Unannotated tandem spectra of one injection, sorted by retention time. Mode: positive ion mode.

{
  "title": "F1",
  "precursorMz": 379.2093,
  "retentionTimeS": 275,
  "mz_values": [168.0671, 182.0987, 201.1622, 213.0919, 223.1550, 243.1017, 263.1533, 267.1727, 271.1693, 281.1589, 283.1715, 287.1806, 327.0505, 343.1645, 345.1677, 346.1744, 348.1366, 379.2045],
  "intensity_values": [243, 251, 303, 253, 265, 457, 255, 239, 999, 313, 455, 259, 269, 369, 730, 417, 375, 247]
}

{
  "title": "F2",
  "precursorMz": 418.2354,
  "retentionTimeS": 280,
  "mz_values": [183.0553, 213.0931, 214.0985, 215.1338, 225.0903, 228.9574, 255.1747, 257.0796, 279.1260, 283.1696, 284.1715, 311.1564, 319.1381, 325.1557, 329.1739, 345.2051, 371.0515, 410.1620],
  "intensity_values": [221, 999, 198, 132, 174, 146, 238, 186, 146, 374, 224, 134, 128, 199, 497, 148, 151, 125]
}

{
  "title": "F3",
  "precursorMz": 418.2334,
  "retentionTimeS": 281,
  "mz_values": [172.1275, 189.0899, 201.1651, 213.0912, 214.0921, 238.1041, 241.1554, 247.1444, 257.1606, 284.1725, 285.1831, 305.1692, 309.1003, 319.1447, 329.1742, 362.2299, 382.2426, 385.1879],
  "intensity_values": [207, 203, 209, 999, 438, 205, 235, 259, 241, 364, 442, 231, 330, 310, 525, 239, 298, 298]
}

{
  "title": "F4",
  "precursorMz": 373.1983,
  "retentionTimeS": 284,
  "mz_values": [176.0717, 184.0261, 195.1362, 197.1336, 219.1740, 235.1843, 261.2221, 275.0691, 277.1801, 281.1121, 290.1470, 299.0904, 314.1318, 323.2180, 342.1365, 357.1960, 361.1376, 373.1947],
  "intensity_values": [210, 185, 152, 300, 249, 162, 177, 152, 160, 223, 185, 204, 210, 188, 160, 191, 159, 999]
}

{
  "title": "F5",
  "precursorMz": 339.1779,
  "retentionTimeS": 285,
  "mz_values": [177.0981, 183.1218, 185.1328, 189.1691, 196.1215, 197.1409, 203.1038, 211.1555, 215.1442, 215.1785, 216.1441, 217.1242, 231.1360, 233.1612, 249.1946, 257.1567, 279.1548, 293.1810],
  "intensity_values": [237, 239, 368, 291, 259, 260, 307, 237, 999, 368, 341, 330, 237, 310, 268, 272, 257, 270]
}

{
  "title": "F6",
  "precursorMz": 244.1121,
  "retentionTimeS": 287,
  "mz_values": [169.0609, 169.1675, 179.0798, 183.1149, 199.1444, 202.0962, 209.0112, 216.0949, 217.0879, 217.1545, 228.0883, 229.0906, 230.0586, 230.0917, 239.0802, 242.0948, 244.1122],
  "intensity_values": [61, 51, 83, 37, 16, 20, 41, 21, 32, 42, 27, 52, 45, 45, 25, 99, 999]
}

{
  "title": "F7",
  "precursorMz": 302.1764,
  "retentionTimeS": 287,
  "mz_values": [185.0979, 187.1104, 199.1118, 199.1500, 200.1042, 209.1290, 212.0861, 213.1634, 227.1405, 227.1725, 231.1731, 237.1627, 241.1582, 255.1736, 257.1872, 273.1472, 287.1639, 302.1763],
  "intensity_values": [99, 104, 109, 167, 76, 78, 92, 133, 277, 83, 79, 74, 141, 76, 176, 94, 78, 999]
}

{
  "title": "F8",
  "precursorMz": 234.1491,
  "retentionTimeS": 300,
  "mz_values": [177.0901, 177.1276, 178.1199, 187.0772, 188.0763, 199.0788, 213.0885, 217.1655, 225.1278, 227.1371],
  "intensity_values": [105, 92, 118, 999, 78, 343, 105, 140, 89, 86]
}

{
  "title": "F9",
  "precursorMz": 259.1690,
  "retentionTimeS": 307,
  "mz_values": [168.0699, 175.1447, 179.9598, 182.0942, 195.1218, 197.0925, 199.1099, 201.0109, 213.1252, 218.1196, 219.1145, 227.1230, 229.0400, 230.0900, 231.0965, 232.1111, 245.1203, 246.1230],
  "intensity_values": [350, 298, 263, 644, 552, 329, 548, 364, 350, 434, 403, 267, 412, 311, 350, 315, 999, 210]
}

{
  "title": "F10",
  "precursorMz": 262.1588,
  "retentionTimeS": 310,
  "mz_values": [170.0975, 171.1000, 173.1315, 175.0738, 182.1016, 184.0842, 215.0809, 216.0799, 217.1573, 228.0732, 230.0959, 231.1133, 232.1087, 244.1114, 246.1241, 247.1318, 260.1417, 262.1569],
  "intensity_values": [62, 64, 84, 73, 61, 83, 93, 74, 65, 80, 97, 135, 137, 272, 152, 175, 799, 999]
}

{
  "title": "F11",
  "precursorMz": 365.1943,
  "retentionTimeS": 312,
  "mz_values": [184.1263, 187.1516, 209.1133, 211.1228, 211.1494, 215.1470, 218.0956, 219.0963, 251.1841, 260.1380, 261.1151, 269.1887, 270.1960, 283.1700, 285.2230, 315.1914, 319.1867, 363.2149],
  "intensity_values": [254, 342, 304, 252, 676, 233, 222, 233, 376, 210, 302, 999, 260, 252, 264, 201, 254, 302]
}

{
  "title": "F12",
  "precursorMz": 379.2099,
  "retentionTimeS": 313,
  "mz_values": [177.0840, 197.0962, 211.0965, 211.1414, 221.0637, 223.1095, 244.1134, 245.1154, 261.1085, 270.1666, 276.2441, 285.1832, 287.1990, 360.1704, 361.1695, 364.1841, 377.2251, 379.2126],
  "intensity_values": [137, 131, 113, 106, 95, 101, 999, 314, 172, 112, 101, 146, 101, 470, 212, 94, 148, 267]
}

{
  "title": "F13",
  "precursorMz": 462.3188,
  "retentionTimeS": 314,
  "mz_values": [182.1090, 183.1248, 189.1216, 199.1086, 239.0596, 242.1777, 257.1522, 266.1509, 309.6796, 327.1652, 352.1785, 361.0263, 366.2077, 371.1179, 431.2384, 443.2551, 460.2194, 462.3176],
  "intensity_values": [40, 46, 43, 68, 46, 41, 39, 40, 41, 43, 43, 40, 47, 65, 47, 42, 46, 999]
}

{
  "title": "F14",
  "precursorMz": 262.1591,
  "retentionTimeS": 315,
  "mz_values": [170.0916, 184.0859, 193.0991, 203.0874, 205.0709, 215.0885, 216.0908, 227.0777, 229.0899, 231.1197, 232.1186, 245.0901, 246.1234, 247.0768, 247.1353, 248.1406, 260.1395, 262.1570],
  "intensity_values": [194, 111, 136, 247, 92, 116, 74, 193, 87, 85, 76, 82, 136, 75, 406, 76, 67, 999]
}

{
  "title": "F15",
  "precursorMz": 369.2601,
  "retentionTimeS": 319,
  "mz_values": [183.1194, 184.0818, 188.0749, 197.1348, 201.1328, 211.1478, 229.1941, 238.2354, 253.0674, 263.2147, 271.1434, 278.2244, 285.1873, 287.1992, 305.9917, 310.0747, 367.1290, 369.2615],
  "intensity_values": [277, 200, 168, 173, 213, 173, 208, 179, 219, 206, 182, 179, 190, 228, 191, 255, 204, 999]
}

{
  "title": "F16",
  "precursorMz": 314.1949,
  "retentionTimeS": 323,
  "mz_values": [187.1141, 188.1125, 195.1152, 199.1142, 201.1308, 211.1105, 211.1526, 213.1050, 213.1315, 225.1247, 227.1074, 237.1237, 238.1360, 239.1442, 267.1746, 268.1744, 269.1802, 277.1526],
  "intensity_values": [403, 185, 587, 278, 322, 999, 301, 175, 309, 325, 176, 235, 383, 547, 844, 209, 176, 187]
}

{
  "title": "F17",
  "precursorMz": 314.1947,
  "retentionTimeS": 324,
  "mz_values": [173.1001, 185.1341, 187.0745, 187.1600, 196.1242, 197.0971, 199.1174, 211.1090, 211.1511, 213.1268, 226.0520, 227.1491, 239.1470, 249.1332, 251.1441, 252.1817, 267.1743, 269.1839],
  "intensity_values": [209, 178, 149, 155, 224, 153, 278, 726, 218, 145, 145, 174, 230, 146, 233, 280, 999, 235]
}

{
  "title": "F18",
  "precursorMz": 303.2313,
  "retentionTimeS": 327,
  "mz_values": [173.1390, 187.1648, 188.1194, 193.0634, 207.0303, 224.1476, 227.1339, 229.2164, 231.1566, 238.2138, 239.1777, 240.2324, 241.1484, 241.2330, 244.1146, 246.1398, 246.1921, 285.2052],
  "intensity_values": [38, 40, 41, 43, 34, 34, 35, 35, 36, 51, 90, 999, 59, 266, 101, 45, 39, 35]
}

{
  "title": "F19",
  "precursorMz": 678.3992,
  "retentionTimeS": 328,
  "mz_values": [187.1531, 193.1216, 196.0887, 203.1054, 204.1046, 251.1218, 271.2103, 285.1854, 286.1874, 345.2033, 348.2137, 379.0660, 463.2449, 645.3425, 675.3716, 675.4315, 676.4102, 678.3939],
  "intensity_values": [117, 114, 153, 204, 102, 104, 122, 999, 296, 109, 659, 104, 106, 103, 177, 131, 127, 112]
}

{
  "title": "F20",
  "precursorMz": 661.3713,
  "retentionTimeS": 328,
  "mz_values": [184.0768, 199.1654, 203.1069, 204.1068, 205.1230, 209.0766, 215.1070, 267.1700, 285.1859, 286.1914, 287.2032, 333.2111, 415.2209, 489.2591, 503.2745, 519.2990, 659.3690, 659.4117],
  "intensity_values": [68, 60, 999, 106, 76, 74, 104, 59, 368, 186, 74, 71, 94, 70, 63, 76, 153, 111]
}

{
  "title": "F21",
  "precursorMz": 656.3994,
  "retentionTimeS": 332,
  "mz_values": [183.1196, 224.1418, 281.1160, 299.1996, 300.2020, 315.1649, 334.1743, 337.2315, 339.1927, 340.1955, 341.2002, 356.1812, 357.2033, 358.2033, 481.1967, 507.2347, 653.3672, 653.4562],
  "intensity_values": [33, 28, 29, 26, 61, 27, 29, 26, 807, 159, 36, 30, 999, 229, 26, 27, 51, 25]
}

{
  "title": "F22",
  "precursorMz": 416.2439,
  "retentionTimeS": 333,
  "mz_values": [195.1143, 195.1381, 217.1956, 231.0998, 241.1933, 267.1767, 285.1845, 286.1885, 294.2719, 309.1711, 310.2078, 343.2095, 359.1862, 373.1661, 379.3036, 384.1689, 391.1766, 401.1618],
  "intensity_values": [77, 55, 56, 154, 78, 66, 999, 240, 77, 65, 62, 57, 57, 100, 60, 57, 84, 59]
}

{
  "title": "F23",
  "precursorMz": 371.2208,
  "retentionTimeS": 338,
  "mz_values": [167.0852, 197.1298, 199.1553, 200.9641, 201.1460, 203.1344, 231.1827, 240.0980, 241.1968, 243.1803, 246.1881, 251.1007, 273.0999, 332.2336, 338.1129, 355.1562, 369.1942, 371.2230],
  "intensity_values": [180, 180, 194, 184, 196, 178, 200, 186, 182, 237, 229, 184, 204, 230, 190, 178, 388, 999]
}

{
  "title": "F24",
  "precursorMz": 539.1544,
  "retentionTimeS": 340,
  "mz_values": [184.0727, 214.1599, 215.1640, 244.1486, 286.0746, 293.1827, 296.1658, 301.1765, 319.2035, 323.0949, 356.1805, 379.2082, 416.2013, 476.2254, 477.2206, 481.2631, 536.2532, 537.2502],
  "intensity_values": [631, 642, 272, 221, 237, 270, 378, 368, 274, 311, 454, 251, 388, 999, 713, 247, 676, 296]
}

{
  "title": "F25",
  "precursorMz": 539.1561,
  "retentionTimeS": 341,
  "mz_values": [174.1385, 184.0729, 187.1463, 201.1262, 214.1566, 217.1250, 281.1113, 284.1140, 327.1981, 356.1815, 396.2429, 416.2034, 417.1985, 476.2255, 477.2305, 536.2383, 537.2510, 537.3406],
  "intensity_values": [216, 338, 259, 213, 481, 225, 270, 216, 263, 307, 238, 273, 434, 999, 315, 527, 608, 352]
}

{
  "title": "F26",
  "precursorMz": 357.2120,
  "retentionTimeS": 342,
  "mz_values": [187.1443, 199.1516, 211.0792, 213.1303, 213.1587, 218.9541, 235.1568, 245.0570, 250.1244, 263.1135, 273.1768, 281.1191, 281.1431, 290.1547, 311.2180, 328.1460, 340.1944, 355.1949],
  "intensity_values": [439, 999, 448, 629, 546, 400, 575, 448, 444, 488, 458, 444, 629, 492, 439, 458, 434, 478]
}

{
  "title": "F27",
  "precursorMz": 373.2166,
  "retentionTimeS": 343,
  "mz_values": [185.0953, 204.0923, 211.1503, 213.0913, 217.1229, 231.1310, 239.1436, 243.1022, 244.1116, 245.1145, 276.2034, 279.1219, 285.1438, 313.1472, 313.1819, 315.1905, 358.1591, 373.2181],
  "intensity_values": [71, 50, 67, 74, 47, 54, 62, 165, 999, 59, 75, 59, 89, 63, 59, 106, 254, 799]
}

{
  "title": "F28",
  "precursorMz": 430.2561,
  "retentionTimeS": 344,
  "mz_values": [171.1179, 175.1097, 184.0711, 213.1324, 247.1446, 269.0912, 288.1680, 300.1943, 324.1563, 329.1673, 330.1728, 335.2016, 361.1826, 363.1692, 374.1519, 395.1791, 410.2893, 430.2571],
  "intensity_values": [69, 74, 124, 82, 91, 112, 74, 78, 85, 105, 73, 70, 105, 79, 83, 79, 79, 999]
}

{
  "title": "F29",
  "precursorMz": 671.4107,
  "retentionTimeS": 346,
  "mz_values": [185.0429, 198.1513, 226.1145, 231.1704, 255.1410, 271.2084, 289.2157, 329.1716, 347.2294, 368.1768, 487.1624, 495.2603, 500.2931, 509.3489, 668.4531, 669.3274, 669.3696, 671.4136],
  "intensity_values": [42, 33, 34, 47, 36, 38, 43, 33, 37, 32, 36, 47, 34, 102, 34, 36, 51, 999]
}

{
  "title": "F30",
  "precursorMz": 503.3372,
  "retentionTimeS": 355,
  "mz_values": [187.1490, 188.1480, 189.1625, 199.1510, 201.1658, 205.1603, 213.1670, 215.1396, 233.1521, 245.1561, 261.1540, 393.3158, 394.3169, 409.1819, 410.3326, 445.2505, 467.3133, 503.3385],
  "intensity_values": [999, 503, 918, 460, 957, 723, 617, 531, 783, 492, 521, 648, 602, 531, 666, 652, 839, 808]
}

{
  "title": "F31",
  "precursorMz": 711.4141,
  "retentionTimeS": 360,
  "mz_values": [183.1224, 195.1180, 217.1663, 276.1337, 331.1980, 349.2034, 350.2088, 359.2191, 367.2175, 375.1820, 376.1916, 393.1944, 394.1957, 411.2049, 412.2074, 653.2740, 709.4267, 711.4231],
  "intensity_values": [64, 59, 69, 59, 115, 322, 88, 104, 97, 481, 93, 711, 178, 999, 201, 80, 92, 290]
}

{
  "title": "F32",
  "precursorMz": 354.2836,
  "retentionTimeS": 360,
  "mz_values": [189.1661, 206.1865, 221.1580, 231.2126, 245.1207, 245.2251, 246.2317, 255.2086, 256.2198, 273.2186, 274.2248, 283.2119, 284.2003, 291.2285, 301.2155, 319.2267, 320.1455, 339.2183],
  "intensity_values": [174, 111, 148, 155, 114, 369, 181, 701, 203, 999, 124, 122, 94, 336, 358, 382, 116, 107]
}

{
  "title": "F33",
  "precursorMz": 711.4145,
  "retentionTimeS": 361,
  "mz_values": [267.1752, 271.1683, 279.1222, 331.1977, 349.2052, 353.2122, 359.2129, 367.2170, 375.1808, 376.1847, 393.1908, 394.1990, 411.2065, 412.2031, 413.2048, 533.2375, 653.2720, 653.3063],
  "intensity_values": [118, 108, 107, 109, 268, 129, 158, 219, 232, 193, 466, 147, 999, 218, 141, 126, 134, 128]
}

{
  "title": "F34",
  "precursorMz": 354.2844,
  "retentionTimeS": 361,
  "mz_values": [160.0818, 185.1330, 188.1023, 189.1588, 201.0815, 219.0895, 237.1007, 245.2269, 246.2287, 255.2152, 263.0771, 264.1168, 273.2219, 281.0899, 291.2316, 301.2136, 319.1407, 320.1526],
  "intensity_values": [277, 232, 286, 163, 291, 999, 465, 681, 196, 351, 429, 184, 538, 266, 673, 411, 355, 186]
}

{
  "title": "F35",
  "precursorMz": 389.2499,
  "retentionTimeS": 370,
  "mz_values": [184.0728, 189.0917, 201.1696, 207.1030, 215.1261, 215.1849, 221.1243, 224.1571, 228.1929, 230.0988, 281.1166, 311.0922, 319.1498, 323.1800, 327.1097, 332.1764, 387.2364, 389.2502],
  "intensity_values": [110, 19, 20, 22, 28, 27, 37, 20, 21, 27, 25, 21, 25, 20, 22, 19, 22, 999]
}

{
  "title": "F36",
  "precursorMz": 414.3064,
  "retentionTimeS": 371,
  "mz_values": [185.1370, 190.1242, 195.1124, 232.0704, 309.1769, 321.2299, 343.1917, 347.1483, 355.1724, 359.1285, 366.3254, 379.2178, 380.2196, 383.2089, 397.2236, 398.2301, 401.2192, 412.3245],
  "intensity_values": [237, 246, 338, 250, 255, 222, 430, 252, 355, 244, 310, 259, 270, 244, 550, 327, 456, 999]
}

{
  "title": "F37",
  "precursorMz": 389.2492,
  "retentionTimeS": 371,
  "mz_values": [181.1001, 184.0743, 198.0598, 200.1162, 206.1613, 215.1279, 223.1462, 225.1592, 244.1151, 251.1798, 265.1213, 281.1417, 297.1834, 329.1629, 343.1271, 386.4428, 387.2329, 389.2500],
  "intensity_values": [28, 157, 31, 27, 35, 91, 30, 32, 27, 35, 27, 37, 27, 27, 32, 28, 68, 999]
}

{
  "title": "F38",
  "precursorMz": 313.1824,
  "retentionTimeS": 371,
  "mz_values": [165.0687, 186.0938, 197.1484, 211.1089, 211.1484, 213.1657, 223.1479, 226.0795, 243.1393, 246.0799, 253.1956, 259.1083, 261.0931, 267.1731, 268.2607, 269.1927, 269.2604, 299.0657],
  "intensity_values": [152, 173, 200, 167, 265, 173, 136, 141, 150, 174, 528, 197, 157, 162, 999, 141, 146, 192]
}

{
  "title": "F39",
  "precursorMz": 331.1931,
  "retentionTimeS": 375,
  "mz_values": [185.0251, 197.1794, 201.1574, 202.1214, 210.1340, 215.1369, 226.1414, 227.0453, 233.1556, 239.1512, 239.1771, 243.1293, 251.1908, 268.2633, 269.2606, 285.1487, 313.2040, 329.0984],
  "intensity_values": [252, 96, 97, 122, 112, 95, 118, 128, 123, 96, 101, 102, 140, 999, 171, 101, 138, 170]
}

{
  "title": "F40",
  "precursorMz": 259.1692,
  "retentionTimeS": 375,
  "mz_values": [167.0924, 181.0734, 183.1219, 195.1205, 200.1982, 202.1246, 203.0126, 205.0959, 215.1234, 217.0875, 224.1515, 228.0937, 230.0907, 231.0739, 231.1052, 232.1096, 233.0948, 239.1775],
  "intensity_values": [267, 278, 208, 190, 152, 198, 182, 323, 254, 999, 275, 160, 369, 160, 361, 337, 198, 219]
}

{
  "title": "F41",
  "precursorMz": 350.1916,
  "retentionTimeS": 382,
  "mz_values": [167.0741, 183.0850, 187.1462, 191.1777, 197.1312, 203.1392, 203.1753, 213.1617, 221.1016, 231.1847, 238.1132, 247.1085, 251.1940, 258.1584, 261.1813, 267.0918, 334.1339, 350.1892],
  "intensity_values": [60, 46, 63, 59, 117, 55, 53, 74, 53, 53, 61, 46, 57, 47, 54, 47, 55, 999]
}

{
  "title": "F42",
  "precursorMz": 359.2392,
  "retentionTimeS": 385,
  "mz_values": [185.1336, 201.1283, 211.1180, 213.1642, 217.1002, 217.1995, 218.0981, 223.1517, 227.0696, 229.0802, 255.0932, 260.0529, 263.2064, 264.2691, 299.1242, 302.2285, 342.2218, 359.2416],
  "intensity_values": [96, 99, 95, 118, 96, 116, 134, 127, 106, 97, 97, 102, 146, 122, 95, 116, 108, 999]
}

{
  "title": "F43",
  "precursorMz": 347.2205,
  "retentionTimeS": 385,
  "mz_values": [201.1241, 207.1773, 216.1373, 227.1881, 229.0948, 230.1047, 238.2455, 249.1820, 251.1259, 256.1114, 259.1376, 269.1919, 271.2097, 272.1489, 302.2213, 329.1957, 335.1594, 345.0389],
  "intensity_values": [540, 588, 476, 576, 652, 852, 447, 558, 546, 688, 711, 488, 770, 999, 958, 523, 458, 576]
}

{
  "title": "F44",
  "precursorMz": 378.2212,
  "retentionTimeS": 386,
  "mz_values": [184.0716, 217.0894, 228.0964, 229.0977, 230.0956, 231.0977, 232.1135, 243.1030, 244.1125, 245.1178, 246.1254, 255.2039, 272.1429, 273.2226, 286.1608, 287.1625, 376.2062, 378.2219],
  "intensity_values": [27, 26, 29, 16, 75, 18, 21, 60, 198, 64, 44, 17, 35, 15, 158, 59, 323, 999]
}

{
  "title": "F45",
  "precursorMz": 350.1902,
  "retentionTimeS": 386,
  "mz_values": [182.1255, 199.1592, 231.1127, 231.1794, 234.1049, 243.1339, 246.1307, 259.1801, 263.1039, 268.2036, 269.1834, 272.1427, 273.1476, 274.1989, 331.1273, 335.1701, 348.2755, 350.1910],
  "intensity_values": [20, 20, 17, 22, 19, 16, 38, 16, 18, 16, 18, 193, 18, 17, 17, 79, 30, 999]
}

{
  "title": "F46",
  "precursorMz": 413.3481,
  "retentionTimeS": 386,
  "mz_values": [175.1162, 203.0878, 209.0892, 231.0830, 233.1033, 245.1280, 249.0933, 252.2008, 271.0872, 306.2363, 310.3058, 341.1978, 354.2977, 354.4130, 355.3076, 396.3207, 411.3195, 413.3441],
  "intensity_values": [169, 182, 109, 238, 147, 97, 245, 101, 108, 124, 145, 98, 749, 107, 247, 223, 200, 999]
}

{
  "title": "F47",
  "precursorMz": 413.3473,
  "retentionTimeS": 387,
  "mz_values": [175.1174, 184.0719, 231.1148, 243.0939, 247.1329, 249.0880, 256.2634, 310.3118, 350.3156, 352.3303, 353.3147, 354.3003, 355.3111, 396.3260, 397.3213, 403.6809, 409.1898, 413.3482],
  "intensity_values": [126, 145, 82, 125, 96, 83, 80, 103, 73, 87, 158, 466, 75, 191, 136, 78, 79, 999]
}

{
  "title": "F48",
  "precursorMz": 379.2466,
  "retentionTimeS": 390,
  "mz_values": [184.0713, 216.0897, 217.1830, 233.0956, 233.1411, 244.1120, 255.2052, 255.2294, 256.1080, 257.1190, 258.1308, 260.1021, 263.1071, 272.1442, 273.2193, 279.1494, 287.1609, 377.2047],
  "intensity_values": [181, 181, 185, 260, 148, 999, 166, 256, 236, 408, 236, 205, 167, 236, 568, 191, 173, 324]
}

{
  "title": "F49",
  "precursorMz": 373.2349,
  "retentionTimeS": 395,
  "mz_values": [176.0937, 196.0932, 221.1425, 222.1288, 223.1516, 244.1110, 260.1408, 279.2366, 283.1025, 310.3181, 329.2477, 336.1878, 337.1920, 341.2102, 353.2047, 355.2119, 366.1689, 373.2376],
  "intensity_values": [155, 131, 85, 115, 131, 187, 94, 94, 142, 92, 122, 108, 127, 325, 99, 171, 120, 999]
}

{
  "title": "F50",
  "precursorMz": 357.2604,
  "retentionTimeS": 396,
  "mz_values": [185.1356, 187.2018, 201.1284, 207.1288, 211.1530, 214.1747, 215.0657, 230.0983, 242.1196, 248.0812, 250.1309, 268.1861, 270.1635, 282.2832, 288.1979, 298.2724, 301.1222, 357.2629],
  "intensity_values": [75, 92, 86, 87, 67, 74, 78, 92, 65, 67, 80, 71, 75, 59, 71, 63, 77, 999]
}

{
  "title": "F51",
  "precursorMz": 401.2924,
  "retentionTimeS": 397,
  "mz_values": [175.0780, 177.0861, 184.0794, 191.1030, 198.1028, 227.1721, 239.1067, 258.1108, 261.1499, 291.0518, 335.1877, 341.2451, 365.1422, 371.1397, 383.1490, 385.3059, 399.3111, 401.2868],
  "intensity_values": [33, 30, 30, 33, 36, 37, 35, 38, 35, 33, 40, 33, 73, 27, 50, 38, 30, 999]
}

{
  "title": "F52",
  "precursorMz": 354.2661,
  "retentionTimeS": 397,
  "mz_values": [179.1057, 182.1183, 183.1015, 183.1269, 195.1361, 200.1262, 206.1165, 219.0645, 224.1267, 260.1448, 294.2445, 312.2514, 313.2545, 335.1895, 336.1441, 352.2097, 352.2915, 354.2672],
  "intensity_values": [133, 658, 170, 149, 149, 907, 134, 129, 233, 645, 137, 361, 183, 139, 163, 999, 267, 130]
}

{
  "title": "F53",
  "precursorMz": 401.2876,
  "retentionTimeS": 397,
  "mz_values": [185.1334, 198.1344, 217.1187, 222.0848, 227.1732, 241.1516, 247.1422, 255.1701, 271.0958, 329.1439, 330.1911, 330.2785, 334.1930, 351.0863, 363.0686, 383.1224, 383.1542, 401.2878],
  "intensity_values": [37, 51, 33, 29, 29, 36, 29, 33, 31, 31, 29, 38, 37, 31, 35, 30, 36, 999]
}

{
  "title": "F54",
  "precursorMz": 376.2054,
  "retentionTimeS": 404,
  "mz_values": [176.1031, 206.1091, 227.1093, 230.0977, 231.0826, 244.1109, 248.0807, 248.1039, 257.1176, 259.1601, 261.1540, 271.1268, 284.1480, 287.1013, 368.3615, 374.1503, 374.2330, 376.2045],
  "intensity_values": [25, 28, 25, 44, 33, 33, 28, 59, 39, 26, 36, 24, 36, 28, 24, 25, 151, 999]
}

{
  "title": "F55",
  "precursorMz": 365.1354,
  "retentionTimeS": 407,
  "mz_values": [185.1270, 187.1474, 199.1470, 205.1213, 209.1165, 212.1545, 213.1632, 247.1263, 255.2111, 257.2254, 260.1452, 272.1460, 286.1535, 287.1737, 287.2328, 301.2143, 349.1808, 363.1926],
  "intensity_values": [59, 72, 215, 59, 186, 49, 78, 47, 999, 70, 57, 72, 73, 53, 68, 351, 70, 313]
}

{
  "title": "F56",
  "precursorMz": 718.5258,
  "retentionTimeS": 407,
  "mz_values": [209.1178, 255.2101, 256.2095, 257.2222, 273.2198, 287.2375, 301.2149, 302.2201, 303.2217, 333.2397, 334.2457, 365.1375, 365.2178, 366.1391, 368.2766, 373.2337, 374.2376, 577.5153],
  "intensity_values": [117, 366, 120, 64, 86, 61, 734, 138, 51, 492, 118, 376, 52, 174, 137, 999, 206, 56]
}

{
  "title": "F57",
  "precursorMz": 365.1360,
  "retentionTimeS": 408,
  "mz_values": [185.1296, 199.1494, 205.1237, 209.1174, 245.1534, 245.2285, 246.1217, 255.2100, 273.2212, 274.1570, 286.1571, 287.1649, 301.2165, 348.1747, 349.1839, 362.1871, 363.1891, 365.1349],
  "intensity_values": [57, 96, 81, 127, 91, 79, 99, 999, 142, 83, 118, 87, 152, 60, 72, 66, 198, 113]
}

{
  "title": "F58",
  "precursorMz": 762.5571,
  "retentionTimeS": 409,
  "mz_values": [184.0740, 205.1255, 209.1350, 239.1438, 273.2177, 283.0132, 285.0874, 293.1972, 301.2163, 345.1956, 365.1336, 373.2338, 396.3412, 413.1915, 466.2688, 483.2813, 647.2078, 759.4316],
  "intensity_values": [675, 280, 285, 227, 266, 228, 211, 258, 429, 204, 999, 347, 203, 209, 254, 287, 273, 390]
}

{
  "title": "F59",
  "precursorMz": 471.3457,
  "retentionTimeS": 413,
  "mz_values": [187.1506, 189.1631, 199.1444, 201.1564, 203.1423, 203.1771, 204.1847, 205.1600, 217.1576, 217.1911, 235.1709, 241.1952, 249.1561, 255.2105, 423.3169, 425.3391, 427.3529, 471.3509],
  "intensity_values": [704, 848, 446, 584, 611, 737, 547, 764, 582, 489, 491, 446, 440, 799, 487, 491, 733, 999]
}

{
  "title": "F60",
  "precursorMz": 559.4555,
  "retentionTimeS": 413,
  "mz_values": [184.0702, 217.1958, 231.1204, 233.1885, 235.2057, 250.1119, 251.1996, 253.2162, 259.0630, 285.1255, 313.2124, 315.2256, 329.6542, 332.1322, 487.4162, 499.2963, 557.3000, 557.3765],
  "intensity_values": [304, 747, 277, 714, 833, 282, 625, 581, 321, 285, 293, 293, 293, 296, 999, 351, 318, 288]
}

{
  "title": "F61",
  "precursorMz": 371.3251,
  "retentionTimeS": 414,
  "mz_values": [169.1005, 185.1053, 188.1492, 191.1041, 197.0495, 199.1468, 228.0943, 237.1528, 246.2313, 268.2996, 275.2733, 282.3057, 291.1106, 296.2590, 297.0752, 337.2042, 341.2101, 369.2474],
  "intensity_values": [397, 522, 281, 325, 486, 341, 333, 349, 325, 570, 261, 293, 285, 325, 277, 999, 329, 558]
}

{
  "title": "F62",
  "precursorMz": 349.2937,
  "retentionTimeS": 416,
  "mz_values": [171.1210, 178.0814, 192.1409, 195.1353, 199.1493, 206.1101, 211.1488, 216.0921, 223.1486, 229.1893, 235.1174, 253.1958, 254.1913, 260.1476, 274.1532, 309.0442, 312.0963, 347.2527],
  "intensity_values": [276, 386, 254, 303, 303, 424, 382, 288, 337, 288, 272, 999, 329, 923, 310, 284, 269, 344]
}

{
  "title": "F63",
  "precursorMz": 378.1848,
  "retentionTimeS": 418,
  "mz_values": [185.1301, 216.0878, 230.0929, 242.0945, 243.1038, 244.1129, 245.1174, 246.1189, 258.1248, 260.1469, 272.1407, 345.1241, 348.1756, 359.1482, 360.1779, 361.1755, 376.2050, 376.3063],
  "intensity_values": [25, 34, 43, 52, 74, 999, 177, 31, 54, 36, 57, 29, 33, 27, 391, 61, 278, 33]
}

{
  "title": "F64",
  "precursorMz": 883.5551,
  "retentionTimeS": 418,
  "mz_values": [184.0696, 194.1638, 211.1684, 213.0899, 213.1328, 217.1932, 218.1950, 235.2066, 236.2076, 253.2161, 254.2232, 267.2351, 271.2296, 285.2436, 314.1809, 537.2422, 879.5167, 881.5493],
  "intensity_values": [182, 101, 146, 150, 139, 294, 138, 999, 129, 715, 345, 170, 234, 386, 123, 109, 101, 119]
}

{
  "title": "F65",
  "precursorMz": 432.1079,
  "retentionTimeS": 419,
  "mz_values": [175.0645, 184.0701, 191.1041, 196.1287, 202.0819, 205.0994, 219.1052, 225.1709, 230.0557, 286.0767, 289.1456, 323.1871, 325.2428, 379.1550, 380.1558, 415.1756, 430.2461, 430.3682],
  "intensity_values": [332, 879, 325, 441, 385, 325, 420, 353, 413, 346, 321, 300, 328, 625, 501, 999, 455, 335]
}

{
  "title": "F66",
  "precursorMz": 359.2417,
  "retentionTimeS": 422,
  "mz_values": [169.0397, 185.0288, 189.1657, 199.0451, 226.0974, 230.0921, 244.1108, 245.1169, 246.1214, 255.1718, 270.1287, 280.3013, 295.1912, 310.3137, 319.2454, 343.3312, 346.1416, 359.2428],
  "intensity_values": [210, 127, 166, 172, 124, 293, 999, 185, 222, 163, 155, 140, 185, 135, 168, 213, 155, 409]
}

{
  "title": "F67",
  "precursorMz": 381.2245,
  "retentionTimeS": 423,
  "mz_values": [203.0677, 217.1044, 229.1018, 230.1011, 245.1251, 254.1424, 272.1458, 273.1479, 274.1594, 286.1554, 287.2337, 303.2016, 331.3113, 349.3223, 361.1785, 378.2196, 379.2236, 381.2266],
  "intensity_values": [414, 240, 578, 273, 253, 215, 233, 435, 545, 226, 242, 211, 367, 312, 200, 269, 999, 740]
}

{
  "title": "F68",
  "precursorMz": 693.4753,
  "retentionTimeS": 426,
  "mz_values": [184.0754, 231.1815, 242.1467, 259.1760, 279.1587, 363.2106, 377.3132, 395.2766, 396.2881, 461.1633, 479.2512, 512.3849, 551.4832, 635.3531, 691.3602, 691.4163, 691.4745, 693.4766],
  "intensity_values": [46, 31, 29, 28, 32, 32, 31, 96, 57, 28, 31, 36, 59, 35, 30, 69, 34, 999]
}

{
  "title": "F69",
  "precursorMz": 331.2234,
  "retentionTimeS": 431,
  "mz_values": [178.1291, 185.1290, 199.0829, 223.1464, 225.1275, 240.2647, 245.1598, 250.1158, 252.1370, 252.2035, 254.1729, 255.2161, 270.1928, 274.1767, 313.1778, 313.2154, 313.3206, 328.2620],
  "intensity_values": [144, 169, 162, 164, 177, 999, 189, 173, 246, 212, 133, 156, 144, 152, 183, 144, 148, 210]
}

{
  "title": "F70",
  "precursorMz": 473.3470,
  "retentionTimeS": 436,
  "mz_values": [175.1486, 177.1652, 189.1287, 189.1627, 190.1696, 191.1760, 199.1458, 203.1808, 207.1741, 215.1791, 217.1602, 233.1905, 235.1681, 425.3418, 426.3434, 427.3578, 471.3474, 473.3447],
  "intensity_values": [86, 92, 46, 256, 65, 50, 47, 91, 53, 127, 51, 55, 103, 122, 56, 93, 96, 999]
}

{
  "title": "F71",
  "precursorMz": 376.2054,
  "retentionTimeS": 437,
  "mz_values": [181.0910, 197.1435, 217.0874, 218.0994, 230.0965, 233.1136, 243.1021, 244.1111, 245.1169, 246.1308, 256.1208, 258.1261, 260.1473, 270.1244, 272.1081, 272.1411, 286.1557, 376.2054],
  "intensity_values": [12, 13, 18, 15, 43, 18, 14, 71, 47, 23, 16, 21, 24, 12, 12, 28, 27, 999]
}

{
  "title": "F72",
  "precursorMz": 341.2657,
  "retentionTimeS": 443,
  "mz_values": [192.0881, 193.0724, 209.1235, 223.1460, 234.1083, 235.1450, 254.1027, 258.1839, 259.1897, 264.2637, 265.0922, 289.0821, 292.2946, 325.3059, 326.0735, 329.1682, 339.3330, 341.2651],
  "intensity_values": [56, 79, 53, 129, 57, 60, 91, 999, 60, 85, 72, 64, 52, 53, 56, 51, 63, 654]
}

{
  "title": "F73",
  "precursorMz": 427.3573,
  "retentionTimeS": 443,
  "mz_values": [173.1349, 187.1592, 189.1334, 189.1646, 190.1258, 201.1228, 203.1724, 205.1600, 207.1750, 211.1446, 215.0806, 227.1826, 254.1614, 255.2129, 270.2254, 353.3170, 409.3435, 427.3525],
  "intensity_values": [179, 220, 181, 405, 227, 254, 294, 999, 413, 250, 241, 179, 207, 255, 198, 182, 306, 773]
}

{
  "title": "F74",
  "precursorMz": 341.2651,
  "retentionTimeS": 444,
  "mz_values": [207.1189, 256.1348, 256.1662, 258.1870, 259.1846, 259.2651, 261.1223, 269.1530, 282.3076, 283.2635, 284.2586, 292.2879, 297.3506, 306.1692, 315.2015, 323.1875, 327.1787, 341.2639],
  "intensity_values": [103, 90, 94, 423, 521, 103, 130, 82, 75, 127, 113, 110, 106, 117, 80, 151, 74, 999]
}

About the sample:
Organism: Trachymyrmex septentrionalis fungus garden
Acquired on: maXis
Material: fungus garden
Method: C18 reversed phase, ESI, maXis Q-TOF
Extract: dichloromethane/methanol
Title: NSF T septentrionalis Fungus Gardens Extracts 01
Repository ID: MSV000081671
